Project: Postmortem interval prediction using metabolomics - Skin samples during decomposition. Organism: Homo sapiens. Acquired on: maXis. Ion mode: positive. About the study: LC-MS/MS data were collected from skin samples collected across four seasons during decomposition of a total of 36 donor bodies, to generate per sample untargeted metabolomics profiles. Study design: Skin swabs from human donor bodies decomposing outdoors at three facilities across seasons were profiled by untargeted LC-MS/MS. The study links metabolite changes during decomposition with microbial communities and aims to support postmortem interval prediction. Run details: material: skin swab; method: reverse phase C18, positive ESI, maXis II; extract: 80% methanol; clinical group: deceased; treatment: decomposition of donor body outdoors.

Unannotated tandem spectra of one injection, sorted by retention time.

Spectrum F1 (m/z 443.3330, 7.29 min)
85.104:20 95.083:21 97.067:12 173.133:11 175.114:17 199.151:13 225.148:11 287.162:10 287.200:12 299.220:10 303.194:11 409.336:10 425.302:18 425.336:11 427.329:12 427.353:15 441.320:11 443.330:100

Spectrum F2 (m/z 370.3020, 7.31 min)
95.044:29 127.144:28 129.048:45 165.130:33 207.169:48 219.123:48 227.101:49 245.067:27 251.092:29 275.268:34 283.242:31 309.269:29 317.142:41 322.301:32 325.324:39 368.313:40 368.344:42 370.301:100

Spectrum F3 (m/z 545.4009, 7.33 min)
113.096:2 119.090:3 178.053:2 193.120:3 213.143:5 219.132:3 231.130:2 233.070:2 237.123:3 259.123:3 335.189:2 337.103:3 447.269:2 529.362:3 543.243:2 543.334:3 543.475:3 545.399:100

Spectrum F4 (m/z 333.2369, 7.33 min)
85.102:37 105.036:27 149.064:100 151.064:21 151.092:21 158.996:23 167.057:22 227.206:37 237.048:12 239.237:27 240.245:29 251.188:11 279.288:23 283.118:15 292.263:16 313.886:11 315.080:15 331.158:20

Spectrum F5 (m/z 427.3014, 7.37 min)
95.080:11 173.088:8 189.019:9 213.128:13 269.152:10 280.267:8 289.177:12 301.155:16 302.219:10 311.206:9 337.203:12 357.221:8 363.308:8 394.335:10 408.352:11 411.357:17 425.304:8 427.303:100

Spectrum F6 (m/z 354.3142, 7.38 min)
95.087:28 118.089:35 137.070:23 142.132:32 177.166:22 226.022:21 255.221:28 264.248:27 265.225:32 271.134:25 283.267:55 317.289:37 331.266:36 331.305:100 332.309:35 336.221:27 339.320:42 354.310:56

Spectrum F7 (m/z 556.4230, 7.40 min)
124.089:10 127.114:24 157.091:10 191.148:9 209.158:43 210.150:9 227.083:10 227.129:33 227.161:100 228.164:28 229.129:20 229.181:10 240.162:12 303.228:29 340.289:12 537.390:9 538.412:9 553.391:12

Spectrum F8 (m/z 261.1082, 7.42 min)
135.072:5 189.162:3 207.121:3 245.235:6 261.107:100

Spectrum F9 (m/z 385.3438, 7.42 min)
91.053:37 97.108:29 99.052:24 105.073:22 107.076:33 109.098:24 145.098:22 159.121:29 167.110:24 187.154:24 217.194:21 233.221:22 357.135:21 367.300:25 367.335:73 368.363:22 383.274:100 385.341:100

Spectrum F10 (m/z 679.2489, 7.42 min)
117.059:6 165.081:7 189.102:7 190.140:7 225.115:6 249.132:6 266.975:7 325.269:6 337.105:88 338.103:19 339.170:6 351.204:8 365.080:12 365.130:100 366.140:38 407.232:6 677.396:12 677.467:9

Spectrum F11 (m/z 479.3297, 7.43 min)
107.075:21 137.057:22 163.032:26 177.112:26 182.100:33 183.096:47 215.091:22 221.114:100 243.169:21 311.188:20 319.195:20 319.233:21 325.200:35 337.233:31 413.347:24 461.357:41 477.316:45 477.341:60

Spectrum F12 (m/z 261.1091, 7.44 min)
91.062:6 149.087:6 172.972:6 245.202:6 259.229:6 261.107:100

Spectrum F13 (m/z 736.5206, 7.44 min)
147.080:6 172.106:12 365.134:8 366.134:7 366.366:7 384.386:10 419.302:6 538.422:11 550.318:6 556.448:60 557.425:16 557.460:24 574.466:100 575.384:6 575.473:32 576.468:9 733.418:8 733.479:6

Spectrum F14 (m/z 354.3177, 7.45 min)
111.067:43 111.080:25 125.135:29 189.160:28 219.182:32 237.149:35 237.219:29 261.258:26 317.274:38 326.168:32 331.307:100 332.306:33 335.298:28 336.265:23 336.295:22 337.271:46 352.261:26 354.318:49

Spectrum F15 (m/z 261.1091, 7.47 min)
245.783:3 259.237:7 261.111:100

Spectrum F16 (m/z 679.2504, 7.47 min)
182.070:6 228.120:5 312.166:5 335.120:5 337.098:37 338.108:15 362.183:5 365.065:8 365.138:100 366.130:23 367.133:7 367.207:5 383.218:5 437.326:4 465.344:5 661.470:5 677.442:7 677.532:8

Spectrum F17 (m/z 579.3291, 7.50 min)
180.992:36 216.986:15 219.009:10 234.993:20 237.041:11 244.986:12 262.938:10 262.996:100 263.999:17 319.053:15 375.114:13 449.177:9 450.214:10 505.259:15 506.266:18 523.265:13 577.392:14 579.321:57

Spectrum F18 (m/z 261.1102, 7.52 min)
261.041:5 261.112:100 261.192:7 261.283:3

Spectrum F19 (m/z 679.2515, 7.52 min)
125.061:5 127.109:4 278.215:5 291.195:4 337.106:55 338.121:7 351.227:4 363.205:4 365.032:7 365.134:100 366.129:22 381.180:4 383.211:4 641.359:5 676.407:6 676.495:5 677.401:6 677.445:9

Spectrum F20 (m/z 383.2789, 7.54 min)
100.075:100 109.067:37 109.100:47 118.082:35 145.103:37 193.097:36 199.125:29 221.213:53 245.076:46 298.187:45 320.336:39 357.316:39 367.307:27 381.113:68 381.223:27 381.258:27 381.313:29 381.360:34

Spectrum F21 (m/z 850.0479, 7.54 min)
159.122:12 293.202:12 297.221:11 319.935:16 391.268:11 445.318:13 447.305:14 496.295:11 508.371:14 543.955:12 807.880:21 807.989:100 808.966:26 809.011:15 847.520:14 847.617:12 848.546:18 850.037:44

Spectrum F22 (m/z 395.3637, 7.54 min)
105.074:55 109.106:75 111.113:64 131.093:69 137.129:77 145.103:98 162.139:62 179.166:62 197.026:70 199.147:55 217.045:53 227.192:55 241.193:63 375.324:73 377.316:82 393.282:80 393.320:100 393.354:60

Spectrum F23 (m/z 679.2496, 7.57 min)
255.126:5 267.127:4 308.205:4 337.035:5 337.103:60 338.081:5 338.111:11 361.210:5 365.010:5 365.135:100 365.186:6 366.138:30 367.134:5 385.175:5 676.415:5 676.454:7 677.395:6 677.467:6

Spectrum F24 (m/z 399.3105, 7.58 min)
121.068:27 122.100:26 123.117:24 125.089:28 133.097:26 135.111:21 211.129:20 219.142:22 255.221:22 268.119:18 315.310:25 319.269:20 341.307:19 379.287:40 379.331:36 380.320:33 383.229:19 397.284:100

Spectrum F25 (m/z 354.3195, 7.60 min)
85.108:32 97.008:25 97.097:29 133.106:38 143.115:33 174.995:36 179.143:34 203.168:40 208.128:35 237.224:30 309.318:42 315.205:27 319.295:61 331.162:36 331.308:82 337.304:25 352.323:49 354.319:100

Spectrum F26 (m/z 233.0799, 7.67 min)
111.119:12 180.981:7 233.080:100

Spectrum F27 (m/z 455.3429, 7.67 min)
97.063:8 101.063:8 147.119:8 189.015:8 227.121:8 231.226:10 327.205:8 328.325:8 368.361:10 397.303:12 407.305:10 415.317:9 435.323:12 436.380:7 437.346:28 438.362:12 453.341:17 455.338:100

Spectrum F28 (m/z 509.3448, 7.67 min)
85.103:19 95.090:19 143.106:17 161.097:19 257.227:30 261.181:17 307.262:28 327.174:19 379.242:20 418.215:17 451.340:18 453.345:17 465.335:25 469.378:19 491.373:18 507.234:17 507.336:45 509.344:100

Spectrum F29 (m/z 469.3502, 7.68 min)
95.082:40 135.089:23 139.099:19 173.114:26 179.090:22 189.128:24 191.176:19 233.153:21 273.192:19 293.163:19 293.229:21 375.235:31 404.343:29 425.337:19 450.339:29 453.337:54 467.350:31 469.348:100

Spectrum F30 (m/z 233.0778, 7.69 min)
197.108:12 233.075:100
